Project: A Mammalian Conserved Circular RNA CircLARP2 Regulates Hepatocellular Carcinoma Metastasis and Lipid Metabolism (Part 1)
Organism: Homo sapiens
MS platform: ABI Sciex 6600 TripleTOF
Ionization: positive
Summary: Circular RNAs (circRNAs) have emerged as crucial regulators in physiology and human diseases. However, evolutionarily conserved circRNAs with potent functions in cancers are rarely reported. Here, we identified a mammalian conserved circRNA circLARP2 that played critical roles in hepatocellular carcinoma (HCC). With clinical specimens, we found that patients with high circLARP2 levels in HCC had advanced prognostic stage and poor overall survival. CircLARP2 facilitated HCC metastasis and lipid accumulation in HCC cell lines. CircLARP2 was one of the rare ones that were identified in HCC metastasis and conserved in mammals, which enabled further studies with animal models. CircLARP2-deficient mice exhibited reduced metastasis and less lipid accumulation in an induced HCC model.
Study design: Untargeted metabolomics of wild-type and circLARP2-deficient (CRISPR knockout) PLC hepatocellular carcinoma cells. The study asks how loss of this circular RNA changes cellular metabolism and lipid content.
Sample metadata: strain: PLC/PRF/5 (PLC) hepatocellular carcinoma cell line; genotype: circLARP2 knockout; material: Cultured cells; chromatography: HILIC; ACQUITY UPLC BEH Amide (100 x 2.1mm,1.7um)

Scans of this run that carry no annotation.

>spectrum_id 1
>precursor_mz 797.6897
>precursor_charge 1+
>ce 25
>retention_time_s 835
#Mass|Relative intensity
184.0728|100
797.6888|13
264.2679|7
86.0967|5
614.6223|4

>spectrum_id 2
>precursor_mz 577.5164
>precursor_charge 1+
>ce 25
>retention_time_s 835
#Mass|Relative intensity
577.5153|100
95.0857|6
81.0703|4
83.0859|4
109.1013|4
97.1015|3
85.1016|3
265.2515|2
135.1166|2
239.2365|2
121.1013|2
123.1169|2
111.1167|1
149.1324|1
137.1323|1
247.2414|1
151.1475|1
107.0855|1
165.1633|1

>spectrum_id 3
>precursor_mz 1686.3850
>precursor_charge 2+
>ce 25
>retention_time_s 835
#Mass|Relative intensity
184.0728|100
837.6795|19
778.6065|14
1686.3801|9
871.6962|7
870.6926|7
654.6145|6
185.0764|6
86.0968|6
838.6835|6
815.6971|4
816.7006|4

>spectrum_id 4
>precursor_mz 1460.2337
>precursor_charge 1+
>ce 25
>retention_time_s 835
#Mass|Relative intensity
837.6791|100
778.6066|92
654.6138|77
86.0967|14
146.9814|7
838.6815|5
655.6171|4

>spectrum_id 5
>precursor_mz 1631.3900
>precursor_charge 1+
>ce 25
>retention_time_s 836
#Mass|Relative intensity
184.0728|100
185.0764|5
815.6981|5
816.7010|5

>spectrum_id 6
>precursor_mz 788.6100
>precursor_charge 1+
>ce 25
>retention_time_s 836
#Mass|Relative intensity
184.0729|100
788.6143|5
185.0766|4

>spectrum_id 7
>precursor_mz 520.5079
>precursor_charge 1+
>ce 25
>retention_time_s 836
#Mass|Relative intensity
502.4973|100
520.5067|88
264.2680|87
280.2628|32
282.2787|13
252.2673|7
83.0858|7
121.1013|7
95.0859|6
133.0853|5
135.1163|5
97.1011|5
81.0699|4
109.1012|4

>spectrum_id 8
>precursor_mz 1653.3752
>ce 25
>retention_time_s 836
#Mass|Relative intensity
837.6793|100
778.6061|94
838.6829|91
654.6142|77
779.6095|73
655.6177|53
86.0967|24
146.9815|11
198.0885|7
1653.3785|5
839.6858|4

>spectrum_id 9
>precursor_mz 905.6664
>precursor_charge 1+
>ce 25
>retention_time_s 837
#Mass|Relative intensity
778.6060|100
837.6790|94
654.6140|87
184.0728|24
86.0967|16
146.9814|9
292.0399|4

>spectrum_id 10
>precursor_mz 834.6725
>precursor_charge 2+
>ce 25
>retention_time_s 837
#Mass|Relative intensity
834.6742|100
977.6375|34
614.6217|25
632.6324|25
805.6355|22
776.5909|20
652.5987|19
978.6396|19
86.0967|18
805.1351|16
184.0728|13
615.6251|12
518.8590|11
633.6358|11
806.1368|9
392.3874|9
519.3605|7
794.5721|6
918.5629|3
146.9812|3
979.6442|3
104.1071|3
264.2680|3
795.5710|3
393.3923|2
919.5659|2
743.6378|2
768.5547|2
346.0125|2
616.6265|2
427.3254|2

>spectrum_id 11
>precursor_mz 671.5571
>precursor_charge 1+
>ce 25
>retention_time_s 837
#Mass|Relative intensity
671.5490|100
339.2901|1
361.2720|1
367.3212|1

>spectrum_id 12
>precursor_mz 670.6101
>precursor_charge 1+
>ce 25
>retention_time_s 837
#Mass|Relative intensity
670.6088|100

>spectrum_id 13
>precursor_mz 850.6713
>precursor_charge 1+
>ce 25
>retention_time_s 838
#Mass|Relative intensity
850.6710|100
184.0729|14
791.5918|8
146.9815|3
86.0968|3
667.6062|3
164.0080|2
709.6086|2
645.6171|1
577.5165|1
185.0762|1
782.5648|1
120.9657|1
687.6263|1
807.5892|1
599.4941|1
551.4974|1
723.4967|1
85.1018|1

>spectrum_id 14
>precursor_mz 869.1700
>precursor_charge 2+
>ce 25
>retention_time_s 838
#Mass|Relative intensity
184.0728|100
899.6501|39
900.6542|27
778.6058|21
837.6796|19
654.6138|18
146.9814|16
86.0967|14
779.6080|13
838.6812|12
809.5934|12
104.1071|12
685.6001|10
655.6180|10
185.0764|10
556.3416|9
810.5933|5
901.6592|5
816.6226|4
529.8510|4

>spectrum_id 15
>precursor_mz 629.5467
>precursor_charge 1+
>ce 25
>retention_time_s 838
#Mass|Relative intensity
629.5453|100
264.2678|2
265.2717|1
263.2555|1
262.2522|1

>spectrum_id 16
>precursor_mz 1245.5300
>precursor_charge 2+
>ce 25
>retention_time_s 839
#Mass|Relative intensity
837.6796|100
778.6062|79
654.6147|48
838.6834|46
779.6094|34
655.6180|20
86.0957|14
839.6860|6
146.9815|5

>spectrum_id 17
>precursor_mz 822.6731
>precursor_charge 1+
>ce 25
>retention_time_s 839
#Mass|Relative intensity
822.6771|100
184.0729|94
763.5593|8
86.0968|5
146.9815|5

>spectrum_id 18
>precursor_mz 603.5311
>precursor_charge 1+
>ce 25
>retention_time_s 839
#Mass|Relative intensity
603.5297|100
95.0857|2
81.0703|1
83.0859|1
135.1163|1
265.2520|1
109.1010|1
121.1008|1
97.1010|1
213.7890|1
252.2672|1
253.2725|1
123.1164|1
85.1013|1
149.1320|1

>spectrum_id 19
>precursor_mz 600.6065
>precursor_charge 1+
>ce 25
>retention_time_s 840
#Mass|Relative intensity
252.2679|100
600.6063|19

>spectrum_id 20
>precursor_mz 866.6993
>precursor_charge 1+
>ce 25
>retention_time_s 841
#Mass|Relative intensity
184.0728|100
146.9815|17
683.5926|16
807.5856|13
86.0968|8
661.6110|5

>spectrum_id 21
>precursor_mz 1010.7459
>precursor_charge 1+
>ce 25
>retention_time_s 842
#Mass|Relative intensity
1010.7444|100
848.6967|1

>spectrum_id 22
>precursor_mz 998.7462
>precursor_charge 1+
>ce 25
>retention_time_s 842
#Mass|Relative intensity
998.7438|100
184.0728|1
836.6920|1

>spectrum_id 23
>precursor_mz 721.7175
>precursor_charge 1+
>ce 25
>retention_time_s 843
#Mass|Relative intensity
264.2682|100
184.0730|98
630.6170|41
282.2787|15
185.0763|14
612.6064|10
252.2686|6

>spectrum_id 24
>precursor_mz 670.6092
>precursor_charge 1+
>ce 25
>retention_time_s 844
#Mass|Relative intensity
670.6087|100

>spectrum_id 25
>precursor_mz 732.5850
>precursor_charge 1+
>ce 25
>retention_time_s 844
#Mass|Relative intensity
184.0728|100
430.3345|41
448.3451|35
732.5787|14

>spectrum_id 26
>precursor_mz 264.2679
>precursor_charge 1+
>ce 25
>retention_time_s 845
#Mass|Relative intensity
264.2678|100
82.0654|1

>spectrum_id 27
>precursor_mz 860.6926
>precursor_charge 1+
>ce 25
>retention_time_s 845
#Mass|Relative intensity
860.6922|100
184.0729|3

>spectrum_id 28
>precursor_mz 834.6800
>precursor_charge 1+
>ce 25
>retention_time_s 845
#Mass|Relative intensity
834.6763|100
184.0730|1

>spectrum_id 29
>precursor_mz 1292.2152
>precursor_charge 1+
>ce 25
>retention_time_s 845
#Mass|Relative intensity
670.6088|100
644.5934|52

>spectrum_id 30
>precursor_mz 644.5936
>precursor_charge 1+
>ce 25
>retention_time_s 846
#Mass|Relative intensity
644.5928|100

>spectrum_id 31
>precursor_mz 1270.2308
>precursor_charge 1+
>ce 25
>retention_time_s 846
#Mass|Relative intensity
264.2678|100
630.6163|27
604.6011|24
282.2784|14
252.2679|8
612.6068|6
586.5898|5

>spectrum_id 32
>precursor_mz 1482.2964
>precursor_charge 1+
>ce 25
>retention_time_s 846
#Mass|Relative intensity
834.6766|100
860.6914|4

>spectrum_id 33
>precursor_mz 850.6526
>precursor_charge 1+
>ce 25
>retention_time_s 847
#Mass|Relative intensity
850.6505|100
184.0730|7
164.0078|5
709.6096|4
120.9660|2
791.5929|2
687.6266|2
807.5837|2
146.9818|1
492.3689|1
577.5166|1
86.0968|1
551.5045|1

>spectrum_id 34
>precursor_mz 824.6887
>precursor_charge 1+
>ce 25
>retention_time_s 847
#Mass|Relative intensity
184.0728|100
164.0079|18
683.5934|12
120.9660|8
661.6113|8
781.5680|6

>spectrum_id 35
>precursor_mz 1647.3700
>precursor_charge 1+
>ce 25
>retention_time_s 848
#Mass|Relative intensity
835.6795|100
834.6765|100

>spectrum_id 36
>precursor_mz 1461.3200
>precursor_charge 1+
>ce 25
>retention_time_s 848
#Mass|Relative intensity
264.2678|100
265.2715|26
795.6874|24
632.6333|23
794.6830|20
633.6348|20
282.2778|11
614.6230|10
837.6907|9
252.2679|9
615.6218|8
838.6844|7
836.6840|6
839.6849|5

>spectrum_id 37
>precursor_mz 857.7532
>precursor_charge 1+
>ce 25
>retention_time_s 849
#Mass|Relative intensity
264.2679|100
184.0729|33
794.6844|27
632.6322|26
614.6225|13
282.2782|10
252.2680|7

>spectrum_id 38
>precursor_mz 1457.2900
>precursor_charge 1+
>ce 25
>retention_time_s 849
#Mass|Relative intensity
835.6797|100
834.6768|83

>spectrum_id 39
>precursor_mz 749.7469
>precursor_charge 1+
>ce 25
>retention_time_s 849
#Mass|Relative intensity
184.0729|100
102.1279|75
185.0764|16

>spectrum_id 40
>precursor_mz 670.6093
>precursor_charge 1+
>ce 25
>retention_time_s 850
#Mass|Relative intensity
670.6089|100
